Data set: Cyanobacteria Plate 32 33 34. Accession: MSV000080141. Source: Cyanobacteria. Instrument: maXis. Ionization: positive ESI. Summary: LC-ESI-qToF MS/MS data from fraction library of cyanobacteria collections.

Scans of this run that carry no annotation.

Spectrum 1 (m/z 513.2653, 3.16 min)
[101.0634,5] [143.0882,4] [178.0902,7]
[245.1512,4] [283.1393,4] [360.2542,5]
[415.1675,12] [423.2284,5] [497.2792,7]
[513.2673,100]

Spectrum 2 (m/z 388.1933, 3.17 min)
[97.0101,8] [105.0706,7] [110.0953,4]
[121.0652,8] [138.0927,6] [143.0888,5]
[147.0792,4] [149.0987,6] [161.0966,8]
[166.0644,6] [207.1009,5] [253.1597,4]
[295.1986,4] [332.1335,7] [340.1688,5]
[356.1708,6] [372.1967,5] [388.1952,100]

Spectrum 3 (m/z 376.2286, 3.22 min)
[91.0541,6] [93.0712,4] [109.1001,10]
[133.1003,4] [134.0967,5] [159.0781,5]
[182.1030,4] [183.1158,4] [205.0858,6]
[274.1625,9] [326.1910,6] [357.2079,5]
[358.2196,100] [359.2230,31] [360.2261,12]
[361.2302,6] [374.2085,5] [376.2295,16]

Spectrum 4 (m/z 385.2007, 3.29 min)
[157.1089,4] [179.0336,4] [183.1202,5]
[211.1046,4] [230.9590,4] [305.1302,4]
[308.9726,6] [385.2012,100]

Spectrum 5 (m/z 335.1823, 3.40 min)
[117.0681,8] [141.0705,6] [144.0901,6]
[151.0745,5] [213.1275,8] [279.2356,5]
[315.1954,8] [333.1489,9] [333.2050,22]
[335.1816,100]

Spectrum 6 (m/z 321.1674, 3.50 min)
[134.1015,4] [145.1017,4] [147.1221,4]
[149.0962,4] [162.9762,10] [163.1157,4]
[173.1328,6] [180.9828,10] [197.1304,4]
[198.9932,5] [208.1694,6] [209.1551,4]
[242.9822,4] [273.1878,5] [301.2128,9]
[319.2195,7] [321.1672,100]

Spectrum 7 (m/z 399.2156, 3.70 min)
[114.0946,4] [121.1017,4] [166.0690,5]
[187.1123,5] [188.0565,5] [199.0703,5]
[263.1252,4] [286.1999,7] [319.1051,5]
[322.1426,5] [339.1902,6] [341.2081,7]
[347.1378,7] [365.1444,9] [390.2107,5]
[397.2189,100] [399.2149,49]

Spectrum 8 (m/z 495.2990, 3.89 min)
[173.0997,3] [223.0989,4] [235.1003,26]
[236.1023,3] [253.1107,46] [254.1159,6]
[267.1276,21] [268.1241,3] [271.1213,38]
[272.1242,4] [273.1383,7] [285.1365,66]
[286.1389,9] [287.1357,4] [303.1479,27]
[304.1525,7] [493.2771,6] [495.2994,100]

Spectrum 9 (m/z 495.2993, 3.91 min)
[109.1003,7] [115.0741,8] [189.0951,7]
[223.1000,9] [230.1438,7] [235.0992,24]
[253.1104,55] [254.1143,10] [267.1257,25]
[268.1158,8] [271.1211,33] [273.1427,7]
[285.1369,64] [286.1406,17] [289.1303,8]
[303.1477,35] [493.2791,13] [495.2994,100]

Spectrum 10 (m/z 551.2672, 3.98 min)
[131.0875,4] [134.0978,9] [158.1162,21]
[186.1114,100] [186.1447,4] [187.1144,5]
[283.2113,7] [347.1950,41] [348.1980,18]
[349.2035,7] [366.1550,7] [517.3016,5]
[549.3029,13]

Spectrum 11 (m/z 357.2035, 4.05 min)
[129.0721,4] [295.1740,4] [299.1926,5]
[326.1899,6] [355.1841,10] [357.2037,100]

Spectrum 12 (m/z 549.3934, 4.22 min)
[105.0698,19] [133.1008,16] [135.1181,15]
[145.1000,15] [159.1172,14] [169.1037,12]
[171.1179,17] [172.0958,12] [186.1126,22]
[195.1159,13] [197.1306,17] [221.1297,19]
[254.0971,14] [275.1979,23] [347.1961,14]
[407.2958,13] [531.3892,12] [549.3929,100]

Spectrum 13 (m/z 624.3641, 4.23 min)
[313.1426,12] [315.1961,13] [316.1969,7]
[331.1574,19] [332.1645,13] [335.2167,24]
[336.2206,7] [349.1680,14] [355.1865,6]
[360.2301,6] [393.9682,13] [413.9777,6]
[424.1025,7] [457.9951,6] [475.9906,12]
[477.9883,16] [540.0132,17] [622.0275,100]

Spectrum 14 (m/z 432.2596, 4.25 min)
[111.0439,15] [179.1037,5] [201.1127,9]
[215.1245,8] [216.1315,6] [329.1637,8]
[347.1641,5] [415.1499,5] [415.2338,100]
[416.2365,29] [417.2368,8]

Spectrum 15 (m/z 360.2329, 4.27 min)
[107.0730,10] [118.0634,5] [119.0862,9]
[140.0537,6] [152.0484,12] [153.0593,5]
[166.0709,6] [358.2085,5] [360.2336,100]

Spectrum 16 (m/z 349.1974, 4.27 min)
[119.0862,8] [147.0763,7] [213.1623,11]
[255.1744,5] [329.1219,8] [347.1705,9]
[347.2144,6] [349.1985,100]

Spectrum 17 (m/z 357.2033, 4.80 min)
[97.0123,52] [117.0676,49] [131.0862,32]
[133.1006,50] [134.0974,35] [139.0523,40]
[140.0548,29] [145.1053,33] [151.0583,32]
[152.0507,50] [161.0979,50] [163.1096,50]
[166.0670,73] [181.0933,40] [326.1923,100]
[327.1937,69] [328.2094,53] [357.1983,91]

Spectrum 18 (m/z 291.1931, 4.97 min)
[107.0477,6] [107.0864,6] [117.0692,11]
[119.0856,13] [131.0836,6] [133.1014,10]
[145.1012,11] [147.1162,7] [159.1153,9]
[161.1320,8] [163.1095,11] [171.1165,6]
[173.1305,8] [215.1813,7] [219.1767,9]
[227.1787,9] [275.1987,13] [291.1927,100]

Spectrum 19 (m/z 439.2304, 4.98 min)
[361.2110,5] [439.2305,100]

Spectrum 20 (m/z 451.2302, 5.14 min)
[121.0991,8] [145.1007,8] [215.1393,7]
[241.1585,7] [271.2099,9] [299.2012,21]
[311.1871,5] [317.2051,6] [355.1375,7]
[373.1597,6] [433.2341,8] [451.2308,100]

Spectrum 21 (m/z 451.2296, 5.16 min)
[141.0698,8] [143.0896,4] [159.0837,7]
[161.1310,4] [185.1281,6] [197.1266,6]
[211.1457,8] [229.1632,4] [255.1781,9]
[257.1550,7] [271.2071,5] [281.1917,9]
[299.2037,12] [317.2144,7] [355.1340,7]
[451.2292,100]

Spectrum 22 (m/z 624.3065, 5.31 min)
[135.0757,5] [186.1119,5] [247.9364,7]
[267.9536,6] [287.9451,15] [290.9265,12]
[315.1947,8] [351.9589,8] [393.9635,7]
[413.9648,11] [477.9872,12] [478.9925,6]
[540.0048,20] [541.0136,9] [558.0112,9]
[621.3943,5] [622.0268,100] [624.3062,17]

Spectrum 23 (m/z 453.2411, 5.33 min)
[179.0272,22] [197.0375,100] [198.0367,13]
[199.0307,7] [221.1985,5] [241.0271,9]
[287.2301,8] [299.1978,8] [333.1481,5]
[421.2158,72] [422.2153,20] [423.2082,6]
[451.1732,5] [451.2341,11] [453.2404,9]

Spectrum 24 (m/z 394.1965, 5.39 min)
[91.0531,8] [105.0701,7] [107.0874,7]
[120.0797,4] [139.0505,4] [148.1105,6]
[149.0262,4] [161.0883,4] [166.0671,7]
[203.1717,4] [316.2003,4] [319.2254,13]
[376.2237,6] [392.2180,6] [394.1980,100]

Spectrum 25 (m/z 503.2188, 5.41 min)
[176.0198,4] [193.0373,4] [197.1014,3]
[220.0076,7] [263.0096,10] [314.2081,5]
[443.1959,18] [444.1927,3] [445.1876,4]
[503.2191,100]

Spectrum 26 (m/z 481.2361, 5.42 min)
[109.1002,4] [129.9957,4] [179.0261,16]
[183.1558,4] [189.1646,4] [197.0377,100]
[198.0237,7] [198.0399,15] [199.0316,8]
[207.1725,5] [241.0257,9] [242.0267,4]
[421.2155,90] [422.2184,32] [423.2156,5]
[460.3754,4] [479.3934,4] [481.2361,12]

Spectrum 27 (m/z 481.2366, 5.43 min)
[109.1003,4] [129.9939,6] [133.0993,4]
[179.0268,16] [197.0375,100] [198.0202,18]
[198.0420,10] [199.0317,5] [223.0167,4]
[241.0270,14] [421.2162,66] [422.2162,14]
[423.2116,7] [425.2384,3] [460.3762,4]
[461.3835,4] [478.3858,4] [481.2350,11]

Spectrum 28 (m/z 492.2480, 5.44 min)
[161.0974,9] [413.1919,6] [416.1208,5]
[490.3026,7] [492.2471,100]

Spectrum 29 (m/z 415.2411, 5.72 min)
[109.0984,7] [173.0309,6] [186.0330,7]
[188.0523,100] [189.0555,18] [190.0548,5]
[205.0824,6] [317.1997,6] [335.2263,5]
[383.2130,45] [384.2175,19] [385.2157,6]
[415.2408,23]

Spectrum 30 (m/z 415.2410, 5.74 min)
[188.0524,100] [189.0551,22] [190.0506,15]
[193.1236,6] [207.1011,7] [317.2061,6]
[335.2202,6] [383.2143,54] [384.2204,13]
[396.2285,8] [415.2419,35]

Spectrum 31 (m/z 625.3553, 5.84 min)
[289.9448,2] [331.9527,1] [353.9599,2]
[379.2097,2] [380.2108,1] [393.9674,2]
[394.9526,2] [407.2264,1] [475.9954,1]
[477.9911,1] [493.2740,2] [497.2741,2]
[540.0020,2] [540.2845,1] [622.0294,13]
[623.0303,3] [625.3543,100]

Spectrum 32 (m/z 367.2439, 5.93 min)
[347.2573,5] [365.2655,14] [367.2449,100]

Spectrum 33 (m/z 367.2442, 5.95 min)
[182.1061,5] [347.2502,10] [349.2093,10]
[365.2031,13] [365.2715,12] [367.2437,100]

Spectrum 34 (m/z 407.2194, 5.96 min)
[223.1434,5] [405.2607,46] [407.2181,100]

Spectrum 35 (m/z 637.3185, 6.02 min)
[134.1060,3] [140.0567,3] [254.1429,3]
[298.1749,8] [320.2617,3] [363.1316,3]
[364.1376,6] [367.2399,3] [421.1988,5]
[447.1738,6] [448.1798,4] [621.4136,3]
[637.3204,100]

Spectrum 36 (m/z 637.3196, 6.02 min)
[181.0944,2] [253.1407,5] [254.1453,3]
[255.1514,2] [258.1818,3] [298.1764,5]
[315.1938,3] [337.2012,5] [363.1367,3]
[364.1387,6] [421.1999,3] [447.1774,8]
[448.1784,4] [465.2321,3] [581.3378,2]
[621.3163,5] [622.3110,4] [637.3204,100]

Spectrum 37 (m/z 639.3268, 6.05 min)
[254.1497,3] [298.1791,9] [299.1792,5]
[344.2339,3] [345.2433,3] [364.1372,5]
[366.1323,4] [367.2345,4] [368.2395,4]
[421.2012,5] [447.1750,24] [448.1780,3]
[449.1721,3] [450.1768,4] [621.3102,9]
[637.3192,71] [637.3957,6] [639.3252,100]

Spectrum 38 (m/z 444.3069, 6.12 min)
[187.1107,4] [382.2030,4] [444.3066,100]

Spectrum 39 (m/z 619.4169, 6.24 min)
[117.0701,35] [188.0580,39] [289.9383,53]
[290.9291,41] [331.9551,59] [351.9645,43]
[391.9737,34] [393.9807,55] [411.9804,44]
[413.9576,47] [455.9858,51] [477.9883,43]
[540.0151,98] [558.0200,37] [581.3201,48]
[619.4185,100]

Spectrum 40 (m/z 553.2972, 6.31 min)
[254.0957,5] [301.2088,8] [371.2304,7]
[551.2649,6] [553.2961,100]

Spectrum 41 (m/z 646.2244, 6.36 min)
[332.1771,7] [342.0663,7] [343.0799,10]
[363.0669,16] [386.0626,6] [420.0446,8]
[485.1266,6] [501.1523,6] [502.1619,100]
[503.1656,24] [504.1573,24] [505.1574,8]
[519.1183,6] [545.1727,7] [546.1522,37]
[547.1529,7] [548.1529,7] [646.2233,98]

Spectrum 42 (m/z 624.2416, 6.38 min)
[107.0496,16] [141.0359,17] [172.0773,28]
[195.0039,28] [212.0309,79] [311.0992,77]
[352.0610,24] [357.1052,77] [358.1067,19]
[451.1278,46] [452.1309,11] [479.1197,18]
[497.1346,100] [498.1371,29] [499.1318,20]
[540.0064,13] [622.0284,73] [624.2387,40]

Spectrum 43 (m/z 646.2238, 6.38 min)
[342.0776,6] [343.0771,8] [363.0666,22]
[364.0695,7] [376.0568,7] [473.1118,8]
[486.1394,11] [499.1761,11] [500.1414,12]
[501.1641,8] [502.1613,100] [503.1633,28]
[504.1601,19] [505.1684,7] [546.1486,28]
[547.1528,12] [599.2382,7] [646.2230,91]

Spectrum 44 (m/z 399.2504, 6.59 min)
[172.0932,5] [221.2171,3] [257.1695,3]
[296.2959,10] [297.3005,4] [323.2624,3]
[341.2116,3] [399.2517,100]

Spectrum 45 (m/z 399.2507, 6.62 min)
[152.0532,5] [159.1129,8] [296.2942,18]
[319.2229,8] [341.2056,9] [399.2498,100]

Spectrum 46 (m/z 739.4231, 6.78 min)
[179.1150,2] [419.2315,2] [493.2802,3]
[612.3444,2] [736.4388,2] [737.4323,3]
[739.4229,100]

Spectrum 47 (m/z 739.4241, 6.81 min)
[115.0760,1] [129.0948,1] [130.1176,1]
[381.2609,1] [383.1978,1] [465.2969,1]
[493.2736,2] [497.2705,2] [607.3535,1]
[608.3376,1] [612.3681,2] [626.3807,1]
[737.5041,1] [739.4247,100]

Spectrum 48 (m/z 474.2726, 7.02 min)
[101.0416,4] [103.0211,7] [145.0672,13]
[147.0469,23] [148.0478,5] [161.0992,9]
[189.0938,42] [191.0700,4] [191.1025,4]
[201.1101,4] [221.0863,5] [235.0993,8]
[239.0955,9] [277.1465,100] [278.1478,21]
[279.1497,7] [367.1996,4] [474.2656,6]

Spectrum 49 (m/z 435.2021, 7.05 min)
[145.0642,7] [161.1321,4] [248.1489,7]
[433.2571,5] [433.2871,7] [435.2014,100]

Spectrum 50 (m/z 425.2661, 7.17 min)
[133.0864,4] [145.1016,9] [324.3237,4]
[365.1902,5] [367.2470,5] [423.3672,6]
[425.2651,100]

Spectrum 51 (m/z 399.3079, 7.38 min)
[119.0854,4] [147.1198,3] [169.0993,5]
[173.0997,4] [175.0145,4] [231.0840,3]
[296.2961,8] [351.2699,3] [361.2953,3]
[379.2974,11] [380.3034,5] [397.3095,11]
[399.3082,100]

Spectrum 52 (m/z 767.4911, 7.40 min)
[199.1475,2] [445.3282,3] [447.3075,4]
[489.3186,3] [493.3164,2] [507.3238,5]
[508.3315,4] [509.3167,2] [567.3516,4]
[629.4401,2] [647.4543,6] [648.4556,7]
[689.4499,2] [693.4738,5] [705.4688,3]
[707.4702,22] [708.4706,14] [767.4913,100]

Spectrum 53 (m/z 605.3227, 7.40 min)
[105.0679,5] [112.0467,7] [123.0803,10]
[135.1141,5] [155.0672,6] [161.1352,10]
[171.0613,8] [303.2296,14] [367.1497,5]
[395.1927,5] [409.1972,7] [413.1863,7]
[428.2097,6] [501.2613,10] [584.3497,4]
[585.3412,5] [603.4063,4] [605.3224,100]

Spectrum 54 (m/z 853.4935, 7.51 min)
[392.3220,4] [493.2683,3] [853.4937,100]

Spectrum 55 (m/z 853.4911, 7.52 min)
[129.0914,2] [167.0692,3] [284.1804,2]
[497.2750,3] [531.3000,3] [607.3594,3]
[611.3285,6] [725.3950,3] [837.5005,3]
[851.4423,3] [853.4935,100]

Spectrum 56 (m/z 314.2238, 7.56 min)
[109.1010,4] [263.2367,5] [303.1900,4]
[314.2238,100]

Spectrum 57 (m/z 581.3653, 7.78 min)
[203.1079,3] [287.1846,4] [455.2362,3]
[509.3045,3] [579.3599,4] [581.3655,100]

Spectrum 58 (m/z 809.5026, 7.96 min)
[153.0885,5] [195.0989,6] [508.4022,4]
[569.4012,6] [591.3607,6] [629.4348,10]
[689.4645,9] [690.4706,10] [749.4744,22]
[750.4913,9] [809.5043,100]

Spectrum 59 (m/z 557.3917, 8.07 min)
[101.0568,7] [111.0443,17] [129.0564,14]
[147.0655,8] [172.0959,10] [215.1273,14]
[220.0942,16] [221.0941,8] [254.0987,7]
[255.1944,14] [277.1157,7] [327.2527,11]
[341.2650,14] [415.2337,10] [495.3575,7]
[525.3651,12] [527.3716,15] [557.3905,100]

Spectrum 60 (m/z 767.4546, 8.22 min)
[109.1014,3] [135.1168,4] [376.3159,5]
[527.3643,3] [767.4554,100]
